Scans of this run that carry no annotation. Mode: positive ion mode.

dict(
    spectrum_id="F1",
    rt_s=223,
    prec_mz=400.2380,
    mz=np.array([400.2380, 100.0805, 341.1980, 339.1805, 173.0706, 342.2029, 343.2101, 149.0568, 107.0538, 355.1813, 134.0303, 145.0743, 119.0572, 105.0395]),
    relInt=np.array([999, 101, 33, 20, 15, 12, 11, 9, 9, 9, 8, 7, 7, 7])
)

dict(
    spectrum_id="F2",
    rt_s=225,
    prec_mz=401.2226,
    mz=np.array([401.2223, 341.1973, 100.0801, 399.2046, 342.1998, 343.2157, 339.1819, 107.0544, 105.0391, 357.1695, 119.0559, 121.0733, 135.0899, 159.0908]),
    relInt=np.array([999, 441, 268, 261, 102, 101, 101, 95, 57, 50, 50, 50, 49, 43])
)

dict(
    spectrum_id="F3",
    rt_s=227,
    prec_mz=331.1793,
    mz=np.array([177.0686, 145.0754, 119.0569, 133.0741, 157.0761, 173.0734, 107.0549, 227.1248, 213.1089, 131.0580, 143.0592, 105.0394, 313.1680, 209.1130]),
    relInt=np.array([999, 990, 982, 951, 827, 796, 791, 679, 650, 646, 636, 633, 625, 610])
)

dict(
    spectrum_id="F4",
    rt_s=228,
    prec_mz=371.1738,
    mz=np.array([325.1298, 339.1478, 326.1333, 188.0226, 371.1730, 311.1501, 340.1482, 353.1646, 313.1309, 227.0867, 131.0575, 369.1985, 369.1580, 107.0540]),
    relInt=np.array([999, 246, 154, 128, 102, 74, 42, 36, 32, 32, 31, 31, 30, 29])
)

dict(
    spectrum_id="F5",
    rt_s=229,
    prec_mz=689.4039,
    mz=np.array([355.1780, 357.1936, 341.1981, 343.2132, 373.1891, 371.1746, 359.2088, 356.1816, 339.1835, 358.1981, 342.2017, 353.1631, 374.1922, 372.1786]),
    relInt=np.array([999, 897, 691, 549, 403, 394, 211, 198, 194, 180, 109, 105, 91, 83])
)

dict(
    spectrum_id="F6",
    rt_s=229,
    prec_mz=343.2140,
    mz=np.array([343.2136, 341.1976, 105.0392, 145.0749, 159.0925, 119.0562, 131.0588, 93.0383, 143.0591, 183.0932, 133.0752, 107.0546, 157.0766, 95.0541]),
    relInt=np.array([999, 351, 49, 34, 32, 27, 26, 24, 22, 22, 21, 20, 20, 19])
)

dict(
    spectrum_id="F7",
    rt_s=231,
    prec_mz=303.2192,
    mz=np.array([107.0548, 105.0392, 133.0740, 119.0567, 145.0753, 159.0925, 121.0727, 147.0910, 93.0374, 135.0897, 157.0769, 131.0577, 95.0533, 161.1083]),
    relInt=np.array([999, 962, 830, 783, 773, 734, 730, 610, 562, 546, 544, 541, 441, 423])
)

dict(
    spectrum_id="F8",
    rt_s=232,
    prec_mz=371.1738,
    mz=np.array([325.1293, 327.1449, 339.1454, 326.1340, 311.1502, 188.0232, 371.1742, 353.1640, 227.0860, 328.1497, 313.1302, 341.1610, 369.1935, 187.0159]),
    relInt=np.array([999, 362, 182, 141, 94, 81, 69, 46, 43, 39, 37, 36, 23, 22])
)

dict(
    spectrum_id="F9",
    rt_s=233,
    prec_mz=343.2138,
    mz=np.array([343.2137, 341.1985, 119.0561, 91.0223, 145.0748, 325.2031, 95.0521, 159.0927, 105.0398, 131.0574, 169.0784, 157.0778, 133.0734, 147.0929]),
    relInt=np.array([999, 624, 25, 20, 19, 17, 17, 16, 16, 15, 15, 15, 14, 13])
)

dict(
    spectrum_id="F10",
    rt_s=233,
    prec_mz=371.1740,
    mz=np.array([327.1450, 325.1300, 371.1750, 341.1606, 311.1505, 326.1315, 271.1183, 163.0499, 131.0191, 339.1447, 369.1946, 369.1573, 227.0826, 355.1759]),
    relInt=np.array([999, 585, 226, 200, 142, 115, 107, 106, 94, 85, 82, 73, 70, 67])
)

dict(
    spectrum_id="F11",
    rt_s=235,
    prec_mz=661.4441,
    mz=np.array([341.1982, 343.2138, 342.2016, 344.2172, 339.1827, 340.1859, 345.2253, 357.1935, 325.2022]),
    relInt=np.array([999, 687, 248, 137, 99, 37, 31, 23, 22])
)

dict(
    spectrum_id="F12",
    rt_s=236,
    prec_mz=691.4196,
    mz=np.array([357.1939, 358.1976, 355.1786, 359.2078, 340.1899, 341.1976, 361.2250, 325.1660, 173.0709, 356.1825]),
    relInt=np.array([999, 207, 102, 99, 70, 67, 32, 31, 25, 23])
)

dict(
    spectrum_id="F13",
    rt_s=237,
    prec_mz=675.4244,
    mz=np.array([341.1981, 342.2017, 357.1940, 343.2125, 339.1832, 358.1975, 359.2091, 355.1777]),
    relInt=np.array([999, 213, 185, 99, 53, 35, 31, 30])
)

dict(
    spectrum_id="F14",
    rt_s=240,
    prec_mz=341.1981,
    mz=np.array([341.1980, 339.1819, 107.0547, 131.0582, 189.0809, 81.0359, 163.0459, 119.0564, 105.0388, 188.0735, 145.0746, 197.0808, 121.0730, 133.0745]),
    relInt=np.array([999, 163, 21, 19, 18, 18, 18, 17, 16, 15, 14, 14, 14, 13])
)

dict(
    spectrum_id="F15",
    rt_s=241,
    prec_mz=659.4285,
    mz=np.array([341.1983, 343.2139, 339.1827, 342.2016, 344.2174, 340.1860, 345.2280]),
    relInt=np.array([999, 595, 277, 195, 100, 70, 26])
)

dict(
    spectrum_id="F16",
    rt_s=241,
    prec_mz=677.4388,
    mz=np.array([341.1980, 357.1938, 343.2134, 359.2092, 342.2014, 339.1825, 358.1975, 355.1781, 361.2249, 344.2174, 360.2125, 340.1872, 356.1825, 345.2270]),
    relInt=np.array([999, 785, 529, 470, 233, 199, 186, 179, 171, 106, 82, 70, 57, 33])
)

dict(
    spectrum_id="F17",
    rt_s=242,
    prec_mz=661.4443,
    mz=np.array([341.1984, 343.2137, 342.2021, 344.2163, 339.1832, 340.1864, 345.2288]),
    relInt=np.array([999, 383, 239, 80, 73, 30, 26])
)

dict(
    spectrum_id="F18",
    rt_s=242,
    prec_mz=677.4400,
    mz=np.array([341.1981, 357.1937, 343.2135, 342.2017, 359.2090, 355.1783, 339.1835, 358.1978, 344.2175, 361.2252, 356.1814, 340.1890, 360.2135, 345.2270]),
    relInt=np.array([999, 437, 381, 241, 167, 128, 98, 97, 80, 65, 55, 52, 34, 26])
)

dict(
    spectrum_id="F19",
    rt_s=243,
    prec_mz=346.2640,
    mz=np.array([344.2166, 119.0559, 105.0388, 133.0747, 159.0929, 145.0756, 93.0370, 107.0548, 121.0725, 157.0780, 147.0907, 343.2106, 91.0213, 346.2632]),
    relInt=np.array([999, 394, 339, 317, 301, 288, 276, 257, 220, 213, 205, 192, 192, 183])
)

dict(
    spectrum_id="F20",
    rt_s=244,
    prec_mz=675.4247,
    mz=np.array([357.1940, 341.1978, 343.2138, 355.1781, 339.1826, 358.1976, 342.2021, 359.2086, 344.2171, 340.1893, 356.1815, 325.1661, 187.0882, 361.2241]),
    relInt=np.array([999, 756, 585, 234, 214, 210, 150, 146, 105, 98, 52, 46, 43, 28])
)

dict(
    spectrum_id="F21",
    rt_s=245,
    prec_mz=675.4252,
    mz=np.array([357.1942, 341.1983, 343.2144, 359.2089, 355.1786, 358.1974, 339.1832, 342.2019, 340.1897, 344.2174, 187.0882, 325.1661, 313.1655, 356.1828]),
    relInt=np.array([999, 570, 541, 229, 208, 199, 164, 111, 97, 90, 61, 59, 53, 52])
)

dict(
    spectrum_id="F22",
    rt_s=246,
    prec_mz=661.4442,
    mz=np.array([341.1985, 343.2139, 342.2018, 344.2173, 345.2294, 339.1840, 340.1882, 357.1935, 359.2078]),
    relInt=np.array([999, 924, 228, 196, 119, 91, 45, 34, 20])
)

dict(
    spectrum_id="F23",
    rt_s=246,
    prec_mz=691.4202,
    mz=np.array([357.1936, 359.2093, 373.1894, 355.1784, 341.1979, 343.2137, 358.1968, 313.1648, 371.1740, 339.1838, 375.2043, 342.2024, 356.1824, 374.1923]),
    relInt=np.array([999, 425, 402, 311, 267, 248, 230, 177, 110, 92, 86, 75, 75, 71])
)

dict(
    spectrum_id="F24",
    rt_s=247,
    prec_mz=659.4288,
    mz=np.array([341.1986, 343.2137, 342.2018, 339.1831, 344.2176, 345.2294, 340.1867, 338.1899]),
    relInt=np.array([999, 461, 216, 183, 74, 60, 44, 23])
)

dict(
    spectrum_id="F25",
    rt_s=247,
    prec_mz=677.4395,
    mz=np.array([359.2094, 341.1982, 357.1941, 343.2138, 313.1656, 360.2134, 342.2021, 358.1978, 344.2178, 339.1835, 314.1696, 345.2292, 361.2223, 355.1782]),
    relInt=np.array([999, 793, 781, 764, 617, 222, 203, 182, 152, 136, 121, 117, 107, 106])
)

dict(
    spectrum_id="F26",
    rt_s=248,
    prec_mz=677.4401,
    mz=np.array([359.2097, 313.1655, 343.2140, 341.1981, 360.2131, 342.2018, 314.1688, 339.1833, 344.2173, 357.1936, 345.2289, 327.1815, 205.1004, 340.1870]),
    relInt=np.array([999, 881, 842, 831, 221, 197, 175, 169, 146, 131, 105, 82, 44, 44])
)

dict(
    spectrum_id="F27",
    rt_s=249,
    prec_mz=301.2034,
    mz=np.array([145.0754, 133.0742, 159.0925, 107.0549, 119.0564, 157.0767, 105.0391, 93.0373, 131.0582, 147.0910, 171.0945, 173.1097, 143.0597, 121.0723]),
    relInt=np.array([999, 713, 696, 672, 666, 581, 558, 527, 507, 472, 457, 443, 414, 381])
)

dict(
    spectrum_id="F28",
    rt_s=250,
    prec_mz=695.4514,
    mz=np.array([359.2101, 313.1657, 360.2130, 314.1695, 357.1940, 341.1986, 327.1824, 205.1003, 361.2188, 358.1978, 342.2031, 258.1428]),
    relInt=np.array([999, 888, 226, 168, 144, 91, 85, 45, 37, 34, 31, 21])
)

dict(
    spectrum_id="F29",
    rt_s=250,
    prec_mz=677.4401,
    mz=np.array([341.1983, 359.2099, 343.2137, 313.1656, 357.1937, 342.2017, 339.1829, 360.2127, 344.2172, 358.1966, 314.1690, 345.2292, 340.1898, 355.1783]),
    relInt=np.array([999, 491, 395, 383, 286, 236, 142, 103, 71, 67, 66, 54, 49, 39])
)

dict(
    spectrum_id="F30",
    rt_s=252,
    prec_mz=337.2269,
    mz=np.array([107.0551, 133.0741, 159.0928, 145.0749, 105.0390, 131.0575, 119.0567, 93.0377, 157.0778, 147.0908, 109.0711, 85.0310, 121.0727, 91.0217]),
    relInt=np.array([999, 899, 825, 764, 758, 722, 624, 622, 588, 566, 486, 457, 457, 441])
)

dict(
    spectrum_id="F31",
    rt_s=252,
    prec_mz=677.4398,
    mz=np.array([357.1941, 341.1986, 343.2140, 359.2094, 358.1977, 342.2020, 344.2182, 339.1831, 345.2290, 313.1652, 355.1783, 360.2124, 340.1887, 325.1671]),
    relInt=np.array([999, 896, 713, 571, 238, 229, 157, 148, 143, 143, 140, 123, 89, 88])
)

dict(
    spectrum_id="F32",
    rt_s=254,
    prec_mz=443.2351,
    mz=np.array([443.2342, 383.2113, 384.2134, 323.1872, 385.2223, 157.0761, 381.1929, 105.0390, 312.2042, 133.0746, 107.0559, 121.0727, 131.0574, 325.2004]),
    relInt=np.array([999, 893, 223, 106, 94, 75, 71, 66, 60, 60, 59, 59, 54, 54])
)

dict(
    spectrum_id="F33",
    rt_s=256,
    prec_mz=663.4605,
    mz=np.array([343.2141, 344.2176, 341.1982, 342.2018, 345.2221]),
    relInt=np.array([999, 226, 193, 46, 29])
)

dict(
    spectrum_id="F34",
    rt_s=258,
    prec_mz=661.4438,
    mz=np.array([341.1982, 342.2016, 343.2121, 344.2161]),
    relInt=np.array([999, 216, 110, 21])
)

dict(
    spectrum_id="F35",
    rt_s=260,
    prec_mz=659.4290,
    mz=np.array([341.1984, 342.2017, 343.2133, 339.1826, 344.2172, 340.1866, 345.2296]),
    relInt=np.array([999, 205, 189, 79, 31, 21, 21])
)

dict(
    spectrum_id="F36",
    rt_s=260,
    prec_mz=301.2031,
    mz=np.array([105.0390, 145.0753, 119.0565, 133.0736, 159.0928, 157.0771, 107.0552, 93.0371, 121.0727, 131.0581, 143.0593, 171.0937, 135.0534, 173.1099]),
    relInt=np.array([999, 929, 891, 832, 712, 644, 638, 594, 586, 556, 499, 485, 476, 463])
)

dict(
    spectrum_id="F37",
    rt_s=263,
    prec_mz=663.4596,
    mz=np.array([343.2140, 341.1982, 344.2172, 342.2018, 345.2274, 339.1852, 340.1881]),
    relInt=np.array([999, 459, 237, 105, 101, 30, 25])
)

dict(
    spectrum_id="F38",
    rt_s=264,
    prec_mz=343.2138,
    mz=np.array([343.2137, 341.1983, 105.0388, 133.0731, 110.0299, 119.0570, 159.0924, 157.0757, 183.0957, 145.0747, 185.1108, 143.0585, 93.0372, 107.0545]),
    relInt=np.array([999, 992, 68, 59, 57, 57, 53, 51, 48, 47, 45, 41, 41, 40])
)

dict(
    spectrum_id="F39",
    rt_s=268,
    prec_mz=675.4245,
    mz=np.array([341.1983, 339.1828, 357.1940, 343.2131, 359.2101, 342.2016, 355.1780, 340.1870, 345.2300, 360.2141, 358.1971, 344.2164, 356.1834, 136.9941]),
    relInt=np.array([999, 398, 281, 227, 226, 185, 137, 101, 69, 51, 47, 33, 31, 26])
)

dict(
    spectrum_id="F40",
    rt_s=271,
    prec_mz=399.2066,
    mz=np.array([399.2063, 339.1829, 340.1854, 341.1972, 373.1593, 355.1498, 391.1715, 145.0761, 119.0563, 357.1936, 133.0740, 161.0725, 147.0922, 159.0928]),
    relInt=np.array([999, 682, 118, 87, 59, 53, 51, 39, 37, 29, 26, 26, 25, 24])
)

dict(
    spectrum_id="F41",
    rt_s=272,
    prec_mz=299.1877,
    mz=np.array([145.0756, 107.0550, 131.0582, 159.0921, 133.0739, 119.0567, 105.0390, 157.0766, 171.0940, 147.0910, 281.1760, 183.0956, 173.1102, 161.0717]),
    relInt=np.array([999, 890, 873, 823, 797, 784, 783, 773, 670, 579, 549, 544, 539, 536])
)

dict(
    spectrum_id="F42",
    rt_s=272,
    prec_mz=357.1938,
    mz=np.array([357.1941, 355.1777, 136.9949, 339.1813, 325.1647, 105.0399, 243.1188, 257.1337, 173.0699, 145.0766, 189.0682, 187.0876, 143.0587, 131.0574]),
    relInt=np.array([999, 582, 385, 210, 116, 109, 99, 93, 91, 91, 88, 87, 81, 78])
)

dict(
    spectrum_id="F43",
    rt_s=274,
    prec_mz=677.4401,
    mz=np.array([343.2141, 341.1980, 344.2174, 342.2018, 339.1831, 357.1935, 359.2090, 136.9942, 340.1871, 345.2259, 355.1784, 358.1962, 360.2134]),
    relInt=np.array([999, 653, 211, 151, 134, 134, 129, 111, 43, 42, 37, 30, 26])
)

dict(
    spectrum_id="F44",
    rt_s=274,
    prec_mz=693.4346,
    mz=np.array([359.2095, 357.1937, 355.1782, 343.2142, 136.9941, 344.2176, 369.1942, 341.1986, 370.1970, 371.2096, 360.2126, 358.1965, 356.1808, 342.2022]),
    relInt=np.array([999, 651, 579, 558, 332, 300, 270, 265, 202, 197, 175, 166, 144, 132])
)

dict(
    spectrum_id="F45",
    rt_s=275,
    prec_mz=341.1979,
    mz=np.array([341.1980, 339.1823, 137.0335, 119.0566, 105.0392, 145.0750, 95.0533, 157.0778, 93.0382, 121.0725, 133.0734, 159.0938, 325.2041, 107.0555]),
    relInt=np.array([999, 187, 38, 24, 19, 19, 17, 16, 16, 16, 15, 14, 13, 12])
)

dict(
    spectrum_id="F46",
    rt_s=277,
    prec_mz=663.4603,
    mz=np.array([343.2139, 344.2172, 341.1984, 345.2243, 342.2014, 340.2029]),
    relInt=np.array([999, 291, 146, 60, 53, 21])
)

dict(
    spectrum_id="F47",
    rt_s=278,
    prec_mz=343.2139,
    mz=np.array([343.2139, 341.1985, 157.0770, 145.0746, 119.0564, 159.0925, 131.0581, 105.0384, 169.0779, 143.0608, 107.0548, 133.0738, 171.0930, 183.0950]),
    relInt=np.array([999, 399, 45, 42, 42, 36, 35, 34, 27, 26, 26, 25, 23, 22])
)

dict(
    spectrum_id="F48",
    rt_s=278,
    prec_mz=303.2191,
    mz=np.array([133.0740, 119.0568, 107.0552, 105.0388, 145.0754, 121.0730, 131.0582, 147.0910, 159.0924, 93.0375, 157.0764, 173.1094, 95.0531, 171.0941]),
    relInt=np.array([999, 968, 965, 938, 927, 864, 775, 744, 718, 704, 571, 571, 501, 488])
)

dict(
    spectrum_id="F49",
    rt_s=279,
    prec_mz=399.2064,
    mz=np.array([399.2068, 339.1825, 340.1857, 337.1664, 341.1960, 151.0507, 397.1893, 119.0577, 133.0737, 119.9895, 161.1086, 105.0401, 131.0589, 338.1716]),
    relInt=np.array([999, 831, 139, 110, 67, 47, 29, 25, 21, 21, 18, 17, 17, 17])
)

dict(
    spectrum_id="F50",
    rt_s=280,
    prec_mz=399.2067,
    mz=np.array([151.0506, 399.2063, 339.1826, 341.1981, 397.1902, 152.0535, 119.0203, 168.0779, 340.1861, 337.1650, 91.0207, 131.0583, 119.0558, 121.0714]),
    relInt=np.array([999, 545, 351, 112, 92, 91, 82, 62, 55, 52, 38, 37, 36, 33])
)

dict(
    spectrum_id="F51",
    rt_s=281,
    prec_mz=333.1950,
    mz=np.array([165.0674, 203.0870, 149.0710, 189.0700, 177.0684, 137.0696, 166.0712, 205.1026, 191.0854, 109.0711, 283.1557, 301.1672, 204.0909, 217.1035]),
    relInt=np.array([999, 320, 142, 124, 109, 99, 87, 79, 65, 64, 64, 46, 43, 41])
)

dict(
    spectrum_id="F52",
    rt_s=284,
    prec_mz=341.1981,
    mz=np.array([341.1982, 339.1824, 105.0393, 145.0750, 157.0763, 143.0597, 119.0573, 183.0948, 133.0746, 159.0923, 185.1115, 171.0944, 147.0910, 131.0582]),
    relInt=np.array([999, 186, 27, 24, 22, 20, 18, 18, 17, 15, 15, 13, 13, 13])
)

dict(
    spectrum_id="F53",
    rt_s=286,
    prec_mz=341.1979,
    mz=np.array([341.1983, 339.1820, 147.0914, 105.0391, 145.0747, 119.0567, 157.0774, 159.0930, 185.1105, 95.0539, 131.0583, 171.0949, 183.0938, 93.0374]),
    relInt=np.array([999, 884, 31, 30, 29, 29, 25, 25, 23, 21, 21, 21, 20, 19])
)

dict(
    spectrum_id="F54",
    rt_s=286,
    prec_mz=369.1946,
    mz=np.array([369.1942, 119.0565, 107.0551, 159.0930, 147.0910, 121.0366, 105.0390, 93.0373, 367.1757, 129.0432, 81.0364, 223.0460, 171.0940, 341.1663]),
    relInt=np.array([999, 40, 37, 36, 35, 34, 34, 31, 27, 24, 23, 23, 23, 23])
)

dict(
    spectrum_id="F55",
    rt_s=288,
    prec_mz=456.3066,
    mz=np.array([456.3064, 392.3057, 393.3090, 152.0430, 376.3088, 249.2026, 441.2807, 321.2657, 166.0604, 394.3093, 377.3115, 292.2602, 378.2910, 235.1876]),
    relInt=np.array([999, 756, 198, 84, 78, 64, 38, 33, 27, 22, 21, 18, 17, 17])
)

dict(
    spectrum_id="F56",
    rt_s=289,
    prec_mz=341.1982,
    mz=np.array([341.1980, 339.1823, 145.0753, 105.0393, 95.0536, 133.0744, 171.0938, 119.0563, 159.0921, 107.0553, 93.0378, 169.0799, 129.0424, 143.0584]),
    relInt=np.array([999, 269, 20, 20, 15, 15, 15, 14, 14, 13, 13, 13, 12, 11])
)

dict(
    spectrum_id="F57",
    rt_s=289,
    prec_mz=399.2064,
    mz=np.array([399.2068, 339.1827, 337.1662, 341.1984, 397.1918, 340.1868, 133.0746, 323.1849, 145.0746, 197.1110, 123.0522, 93.0375, 151.0511, 338.1697]),
    relInt=np.array([999, 441, 111, 111, 75, 67, 46, 40, 35, 24, 23, 22, 22, 21])
)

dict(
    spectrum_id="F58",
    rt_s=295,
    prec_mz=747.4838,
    mz=np.array([385.2269, 386.2308, 383.2108, 387.2349, 384.2147, 325.2021, 427.2027, 323.1867]),
    relInt=np.array([999, 260, 185, 52, 50, 45, 33, 25])
)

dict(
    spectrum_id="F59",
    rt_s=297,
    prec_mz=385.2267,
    mz=np.array([383.2097, 342.2021, 385.2250, 341.1975, 323.1877, 325.2023, 343.2076, 145.0751, 133.0748, 135.0902, 107.0562, 119.0575, 331.1825, 105.0379]),
    relInt=np.array([999, 745, 686, 523, 306, 272, 164, 120, 91, 85, 74, 73, 67, 67])
)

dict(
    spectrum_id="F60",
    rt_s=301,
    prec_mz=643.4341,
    mz=np.array([341.1983, 325.2025, 342.2019, 339.1828, 326.2057, 327.2167, 343.2100, 340.1865]),
    relInt=np.array([999, 332, 212, 94, 73, 53, 50, 25])
)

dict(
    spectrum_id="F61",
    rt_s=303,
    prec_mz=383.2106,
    mz=np.array([341.1981, 383.2109, 342.2013, 323.1869, 325.2035, 381.1957, 133.0736, 343.2061, 119.0568, 324.1895, 121.0722, 145.0750, 105.0392, 159.0938]),
    relInt=np.array([999, 634, 284, 148, 54, 38, 29, 29, 29, 29, 26, 25, 25, 24])
)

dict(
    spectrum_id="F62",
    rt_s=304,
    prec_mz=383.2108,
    mz=np.array([341.1980, 383.2105, 342.2012, 323.1862, 325.2023, 381.1968, 343.2072, 324.1899, 321.1684, 119.0564, 133.0743, 93.0368, 107.0545, 159.0922]),
    relInt=np.array([999, 531, 267, 110, 61, 57, 35, 34, 32, 30, 29, 25, 23, 23])
)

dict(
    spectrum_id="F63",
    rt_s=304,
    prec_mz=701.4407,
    mz=np.array([341.1985, 383.2111, 385.2264, 384.2146, 342.2021, 381.1954, 386.2303, 323.1869, 369.1956, 387.2064, 343.2105, 339.1823, 382.1998, 325.2024]),
    relInt=np.array([999, 991, 446, 251, 217, 159, 94, 80, 73, 55, 49, 47, 42, 41])
)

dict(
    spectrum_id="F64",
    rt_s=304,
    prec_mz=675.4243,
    mz=np.array([341.1984, 342.2017, 357.1931, 343.2129, 339.1829, 359.2106, 355.1780, 358.1963, 325.1655]),
    relInt=np.array([999, 221, 133, 94, 59, 54, 46, 26, 20])
)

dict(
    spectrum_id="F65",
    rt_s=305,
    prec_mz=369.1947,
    mz=np.array([369.1935, 367.1783, 323.1845, 159.0919, 105.0392, 119.0567, 95.0537, 133.0739, 171.0900, 93.0368, 137.0697, 135.0910, 109.0702, 145.0743]),
    relInt=np.array([999, 536, 93, 53, 47, 45, 43, 40, 30, 29, 22, 21, 21, 21])
)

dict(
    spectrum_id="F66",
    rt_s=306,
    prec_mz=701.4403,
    mz=np.array([383.2107, 341.1987, 385.2262, 384.2144, 343.2136, 342.2019, 381.1951, 323.1872, 339.1819, 386.2295, 371.2094, 325.2031, 387.2063, 387.2376]),
    relInt=np.array([999, 607, 392, 252, 157, 118, 87, 83, 82, 73, 68, 58, 58, 48])
)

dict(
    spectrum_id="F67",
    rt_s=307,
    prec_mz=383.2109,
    mz=np.array([383.2109, 323.1857, 341.1981, 325.2017, 324.1895, 381.1944, 342.2026, 119.0571, 107.0544, 133.0742, 157.0772, 93.0380, 105.0396, 147.0907]),
    relInt=np.array([999, 191, 139, 131, 45, 43, 36, 35, 35, 35, 30, 29, 28, 27])
)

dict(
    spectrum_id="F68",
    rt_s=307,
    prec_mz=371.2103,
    mz=np.array([371.2094, 369.1945, 119.0547, 93.0389, 105.0391, 157.0781, 147.0906, 121.0727, 159.0941, 107.0563, 133.0775, 161.1081, 131.0585, 145.0746]),
    relInt=np.array([999, 412, 35, 32, 31, 30, 29, 28, 27, 26, 26, 24, 23, 22])
)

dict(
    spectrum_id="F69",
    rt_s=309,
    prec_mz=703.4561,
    mz=np.array([385.2269, 383.2113, 341.1984, 386.2302, 384.2147, 342.2024, 343.2124, 387.2356, 325.2035, 339.1825]),
    relInt=np.array([999, 474, 265, 257, 126, 56, 48, 37, 34, 31])
)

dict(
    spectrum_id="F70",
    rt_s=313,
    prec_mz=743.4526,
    mz=np.array([383.2112, 384.2143, 385.2254, 323.1869, 441.2176, 386.2295, 443.2340, 341.1986, 371.2094, 381.1975]),
    relInt=np.array([999, 262, 229, 74, 50, 46, 37, 30, 27, 20])
)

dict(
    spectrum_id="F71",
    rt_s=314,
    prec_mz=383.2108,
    mz=np.array([383.2107, 341.1978, 323.1862, 325.2016, 342.2014, 324.1902, 133.0740, 105.0389, 159.0923, 145.0750, 107.0551, 119.0565, 93.0374, 121.0724]),
    relInt=np.array([999, 204, 192, 101, 68, 28, 26, 21, 20, 19, 18, 17, 17, 15])
)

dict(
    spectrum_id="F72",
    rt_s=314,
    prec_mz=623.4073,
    mz=np.array([323.1869, 540.0041, 324.1902, 477.9855, 558.0154, 393.9614, 475.9888, 455.9835, 325.1968, 415.9662, 413.9711, 331.9427]),
    relInt=np.array([999, 204, 203, 78, 65, 45, 44, 41, 36, 26, 25, 21])
)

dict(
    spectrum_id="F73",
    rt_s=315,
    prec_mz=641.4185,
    mz=np.array([323.1866, 324.1901, 341.1984, 325.2007, 342.2018]),
    relInt=np.array([999, 212, 169, 98, 31])
)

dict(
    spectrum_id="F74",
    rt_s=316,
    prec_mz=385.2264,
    mz=np.array([385.2264, 383.2107, 325.2021, 342.2017, 323.1867, 341.1986, 326.2057, 121.0729, 324.1903, 343.2056, 119.0567, 107.0550, 133.0741, 105.0381]),
    relInt=np.array([999, 410, 131, 94, 82, 70, 25, 20, 18, 14, 14, 14, 13, 12])
)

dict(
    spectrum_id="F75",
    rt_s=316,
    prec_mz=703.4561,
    mz=np.array([385.2267, 383.2110, 386.2302, 384.2144, 323.1863, 341.1984, 387.2341, 325.2014]),
    relInt=np.array([999, 426, 251, 105, 65, 47, 39, 25])
)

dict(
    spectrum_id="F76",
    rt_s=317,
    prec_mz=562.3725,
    mz=np.array([562.3721, 104.0761, 132.0746, 178.0852, 105.0798, 86.0631, 252.1284, 133.0774]),
    relInt=np.array([999, 605, 242, 83, 37, 21, 18, 17])
)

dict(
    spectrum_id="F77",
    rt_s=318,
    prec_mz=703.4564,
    mz=np.array([385.2269, 386.2300, 383.2110, 341.1983, 384.2144, 387.2338, 343.2143, 325.2027]),
    relInt=np.array([999, 238, 176, 53, 49, 32, 27, 22])
)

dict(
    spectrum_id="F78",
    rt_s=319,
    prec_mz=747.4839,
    mz=np.array([385.2269, 386.2306, 383.2109, 384.2152, 387.2353, 447.1997]),
    relInt=np.array([999, 255, 196, 49, 44, 20])
)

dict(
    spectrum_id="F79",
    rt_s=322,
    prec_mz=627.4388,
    mz=np.array([325.2028, 326.2062, 323.1874, 322.1941, 327.2146, 322.6960, 324.1906]),
    relInt=np.array([999, 214, 130, 71, 49, 35, 30])
)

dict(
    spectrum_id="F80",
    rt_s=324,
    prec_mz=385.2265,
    mz=np.array([385.2262, 383.2104, 323.1864, 325.2021, 326.2054, 324.1904, 105.0396, 107.0554, 133.0738, 121.0723, 119.0561, 145.0748, 159.0926, 93.0374]),
    relInt=np.array([999, 312, 112, 108, 22, 22, 20, 19, 19, 17, 17, 16, 14, 12])
)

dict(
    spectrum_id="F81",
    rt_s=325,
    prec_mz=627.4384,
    mz=np.array([325.2027, 322.1941, 326.2061, 331.1997, 322.6960, 323.1898, 331.7013, 327.2129]),
    relInt=np.array([999, 228, 224, 147, 109, 85, 70, 37])
)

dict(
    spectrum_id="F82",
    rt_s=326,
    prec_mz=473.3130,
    mz=np.array([322.1942, 331.1997, 322.6961, 331.7016, 323.1975, 332.2026, 321.1860, 324.1910]),
    relInt=np.array([999, 602, 501, 300, 113, 69, 33, 22])
)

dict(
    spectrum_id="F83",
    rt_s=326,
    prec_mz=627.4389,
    mz=np.array([325.2027, 326.2060, 322.1943, 331.1997, 322.6959, 323.1894, 331.7015, 327.2111]),
    relInt=np.array([999, 228, 161, 107, 73, 59, 49, 31])
)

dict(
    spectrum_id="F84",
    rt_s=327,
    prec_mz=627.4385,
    mz=np.array([325.2025, 326.2059, 323.1872, 322.1946, 327.2130, 331.1993, 324.1911, 322.6961]),
    relInt=np.array([999, 226, 127, 49, 44, 36, 28, 24])
)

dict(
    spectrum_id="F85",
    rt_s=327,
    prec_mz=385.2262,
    mz=np.array([385.2264, 383.2108, 323.1868, 325.2015, 324.1898, 326.2063, 147.0917, 121.0722, 133.0743, 135.0896, 157.0777, 119.0566, 159.0921, 109.0711]),
    relInt=np.array([999, 240, 80, 68, 15, 14, 12, 12, 11, 11, 10, 10, 10, 9])
)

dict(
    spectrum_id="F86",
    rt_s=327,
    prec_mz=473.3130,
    mz=np.array([470.2860, 322.1944, 331.1998, 471.2890, 322.6961, 331.7008, 321.1865, 323.1982, 321.6876, 332.2026, 313.1877, 314.1961, 330.1913, 323.7023]),
    relInt=np.array([999, 997, 660, 457, 429, 309, 272, 184, 133, 79, 51, 40, 39, 35])
)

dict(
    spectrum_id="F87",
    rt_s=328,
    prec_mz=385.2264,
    mz=np.array([385.2264, 383.2108, 325.2029, 323.1858, 119.0570, 133.0746, 121.0729, 107.0550, 159.0927, 326.2063, 324.1890, 105.0386, 93.0381, 147.0915]),
    relInt=np.array([999, 294, 98, 69, 21, 20, 19, 17, 16, 16, 14, 14, 13, 12])
)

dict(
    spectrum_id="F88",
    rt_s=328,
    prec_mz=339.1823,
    mz=np.array([339.1823, 145.0773, 309.1731, 171.0945, 105.0391, 157.0755, 173.0728, 213.0226, 121.0730, 135.0908, 119.0570, 107.0549, 159.0922, 294.2684]),
    relInt=np.array([999, 39, 38, 32, 31, 30, 26, 26, 25, 24, 24, 24, 23, 22])
)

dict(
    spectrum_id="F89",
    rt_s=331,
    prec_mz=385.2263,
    mz=np.array([385.2263, 325.2024, 383.2097, 323.1867, 383.1743, 326.2066, 119.0575, 341.1680, 159.0934, 133.0732, 121.0724, 359.1799, 157.0768, 105.0385]),
    relInt=np.array([999, 219, 114, 59, 45, 41, 21, 17, 17, 16, 16, 15, 15, 15])
)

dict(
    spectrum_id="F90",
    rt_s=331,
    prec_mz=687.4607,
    mz=np.array([385.2267, 386.2303, 383.2109, 325.2025, 405.1876, 387.1760, 387.2348, 384.2144, 323.1869, 326.2062]),
    relInt=np.array([999, 256, 145, 92, 64, 47, 44, 36, 31, 23])
)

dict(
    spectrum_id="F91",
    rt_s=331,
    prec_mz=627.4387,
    mz=np.array([325.2027, 326.2061, 323.1870, 324.1906, 327.2116, 322.1942]),
    relInt=np.array([999, 222, 144, 31, 31, 26])
)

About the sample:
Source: Sarcophyton glaucum
Mass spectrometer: maXis
Study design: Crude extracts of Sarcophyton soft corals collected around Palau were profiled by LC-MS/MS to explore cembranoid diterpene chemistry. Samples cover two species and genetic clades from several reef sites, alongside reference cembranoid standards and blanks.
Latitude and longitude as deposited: 7.27 N, 134.53 E
Method: C18 reverse phase, ESI positive, maXis
Material: soft coral crude extract
Strain: S. glaucum clade F
Extract: dichloromethane-methanol (1:1)
Setting: Short Drop-Off
Study: Sarcophyton coral samples from Palau
MassIVE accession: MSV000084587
